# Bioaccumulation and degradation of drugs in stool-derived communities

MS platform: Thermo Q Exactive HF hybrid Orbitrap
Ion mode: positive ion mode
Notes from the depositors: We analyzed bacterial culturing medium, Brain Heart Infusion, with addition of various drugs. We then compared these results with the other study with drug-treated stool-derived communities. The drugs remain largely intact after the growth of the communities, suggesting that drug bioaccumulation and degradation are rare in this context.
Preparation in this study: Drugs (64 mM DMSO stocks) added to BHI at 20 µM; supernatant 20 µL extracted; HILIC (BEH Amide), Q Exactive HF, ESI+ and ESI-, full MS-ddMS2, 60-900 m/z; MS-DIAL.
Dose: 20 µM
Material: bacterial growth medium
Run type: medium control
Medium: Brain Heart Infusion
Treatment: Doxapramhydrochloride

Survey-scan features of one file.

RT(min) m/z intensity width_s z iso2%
2.36 203.223 3.6e6 2 - -
2.36 233.043 1.7e6 2 - -
2.36 368.122 1.5e6 3 - -
2.36 711.360 1.1e6 2 2 -
2.36 631.345 1.1e6 2 - -
2.36 384.189 1.0e6 2 - -
2.36 569.770 9.9e5 2 - -
2.36 397.185 6.9e5 2 - -
2.36 765.487 6.6e5 2 - -
2.36 720.374 4.8e5 2 - -
2.36 442.266 3.7e5 2 - -
2.37 144.102 3.5e6 2 - -
2.37 182.081 3.2e6 2 - -
2.37 360.132 3.0e6 2 - -
2.37 212.139 2.1e6 2 - -
2.37 270.156 1.8e6 2 - -
2.37 588.350 1.6e6 2 - -
2.37 160.097 1.4e6 2 - -
2.37 239.114 1.1e6 2 - -
2.37 366.202 9.9e5 4 - -
2.37 370.174 9.6e5 2 - -
2.37 600.247 7.3e5 2 - -
2.37 235.119 3.8e5 2 - -
2.38 322.176 4.4e6 2 - -
2.38 318.202 2.3e6 3 - -
2.38 356.158 1.6e6 2 - -
2.38 417.234 1.2e6 2 - -
2.38 258.124 9.9e5 2 - -
2.38 102.092 9.3e5 2 - -
2.38 479.298 9.2e5 2 - -
2.38 80.050 8.5e5 2 - -
2.38 242.114 7.5e5 1 - -
2.39 326.207 4.7e6 3 - -
2.39 320.164 4.0e6 2 - -
2.39 275.171 3.8e6 2 - -
2.39 313.128 3.6e6 2 - -
2.39 617.329 2.8e6 1 - -
2.39 346.234 2.6e6 2 - -
2.39 461.260 2.0e6 2 - -
2.39 614.307 1.9e6 4 - -
2.39 859.396 1.9e6 1 - -
2.39 839.448 1.8e6 2 - -
2.39 358.120 1.6e6 2 - -
2.39 130.087 1.4e6 3 - -
2.39 221.092 1.3e6 1 - -
2.39 655.285 1.3e6 1 - -
2.39 199.108 1.1e6 2 - -
2.39 102.055 6.8e5 2 - -
2.39 286.086 6.3e5 2 - -
2.39 329.182 4.6e6 2 - -
2.39 821.440 2.0e6 3 - -
2.40 330.166 3.7e6 4 - -
2.40 443.286 3.6e6 2 - -
2.40 257.147 3.5e6 3 - -
2.40 462.304 4.7e6 2 - -
2.40 236.162 2.2e6 2 - -
2.40 371.193 1.1e6 4 - -
2.41 118.449 2.9e6 2 - -
2.41 117.725 2.7e6 2 3 -
2.41 140.068 2.6e6 3 - -
2.41 255.134 8.2e5 4 - -
2.42 62.061 3.3e6 3 - -
2.42 70.066 2.6e6 2 - -
2.42 527.319 1.1e6 2 - -
2.42 635.340 4.6e6 3 1 -
2.42 326.148 3.4e6 2 - -
2.42 292.166 3.2e6 3 - -
2.42 673.296 2.5e6 2 - -
2.42 805.391 2.1e6 2 - -
2.42 181.097 2.1e6 2 - -
2.43 208.181 4.5e6 2 - -
2.43 600.246 3.0e6 2 - -
2.43 300.192 1.8e6 3 - -
2.43 876.401 1.4e6 2 - -
2.43 510.329 1.3e6 3 - -
2.43 64.038 9.2e5 2 - -
2.44 224.139 2.0e6 2 - -
2.44 243.109 1.5e6 2 - -
2.44 383.229 1.3e6 2 - -
2.44 389.240 1.2e6 2 - -
2.44 366.202 1.1e6 2 - -
2.44 486.292 1.0e6 2 - -
2.44 284.197 8.4e5 2 - -
2.44 151.058 3.0e6 2 - -
2.44 276.134 2.9e6 2 - -
2.44 747.338 2.7e6 2 1 -
2.44 146.081 2.7e6 2 - -
2.44 254.161 1.9e6 2 - -
2.44 518.264 1.7e6 2 - -
2.44 230.158 1.7e6 2 - -
2.44 141.082 1.7e6 2 - -
2.44 87.027 1.6e6 2 - -
2.44 100.076 1.4e6 3 - -
2.44 450.245 1.3e6 2 - -
2.44 554.333 1.3e6 2 - -
2.44 814.456 1.3e6 2 - -
2.44 61.011 1.3e6 2 - -
2.44 429.271 1.1e6 4 - -
2.44 610.356 1.0e6 2 - -
2.44 151.055 9.8e5 2 - -
